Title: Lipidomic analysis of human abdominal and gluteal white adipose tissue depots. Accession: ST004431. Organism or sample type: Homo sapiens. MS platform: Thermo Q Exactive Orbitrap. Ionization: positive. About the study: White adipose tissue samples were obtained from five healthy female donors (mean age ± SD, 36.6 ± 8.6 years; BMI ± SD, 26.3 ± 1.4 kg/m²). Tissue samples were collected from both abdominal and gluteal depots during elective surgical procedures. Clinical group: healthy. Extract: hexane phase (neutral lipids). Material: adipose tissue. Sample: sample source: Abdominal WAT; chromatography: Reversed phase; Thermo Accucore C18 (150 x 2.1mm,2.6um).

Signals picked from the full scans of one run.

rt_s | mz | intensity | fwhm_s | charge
632 | 358.855 | 1.4e5 | 442 | -
632 | 410.857 | 1.3e5 | 184 | -
632 | 272.945 | 8.6e4 | 261 | -
635 | 745.492 | 1.1e6 | 16 | 1
635 | 663.379 | 8.1e5 | 13 | -
635 | 563.467 | 4.2e5 | 11 | -
635 | 1075.711 | 3.8e5 | 19 | 1
635 | 461.328 | 3.1e5 | 16 | -
635 | 751.554 | 2.2e5 | 19 | -
635 | 383.316 | 2.2e5 | 11 | -
635 | 821.744 | 1.5e5 | 54 | -
635 | 907.779 | 1.5e5 | 69 | -
635 | 916.798 | 1.3e5 | 46 | -
635 | 268.212 | 1.3e5 | 665 | -
635 | 279.181 | 1.2e5 | 485 | -
638 | 722.530 | 1.6e6 | 19 | -
638 | 753.424 | 1.5e6 | 11 | 1
638 | 607.392 | 1.2e6 | 11 | 1
638 | 752.538 | 1.2e6 | 19 | 1
638 | 731.491 | 1.0e6 | 16 | 1
638 | 706.494 | 6.9e5 | 11 | 1
638 | 821.409 | 5.0e5 | 11 | 1
638 | 743.392 | 4.4e5 | 13 | -
638 | 664.534 | 4.4e5 | 13 | -
638 | 770.415 | 4.3e5 | 13 | -
638 | 805.387 | 3.5e5 | 11 | -
638 | 720.513 | 3.2e5 | 11 | -
638 | 447.384 | 3.0e5 | 120 | -
638 | 750.524 | 2.4e5 | 16 | -
638 | 792.605 | 2.4e5 | 13 | -
638 | 648.429 | 2.3e5 | 11 | -
638 | 781.535 | 2.1e5 | 16 | -
638 | 496.232 | 1.9e5 | 13 | -
638 | 558.402 | 1.3e5 | 423 | -
638 | 474.343 | 1.3e5 | 27 | -
638 | 900.803 | 1.2e5 | 78 | -
638 | 514.879 | 1.2e5 | 27 | -
638 | 373.296 | 1.1e5 | 91 | -
640 | 721.507 | 8.6e5 | 19 | 1
640 | 708.576 | 3.8e5 | 19 | -
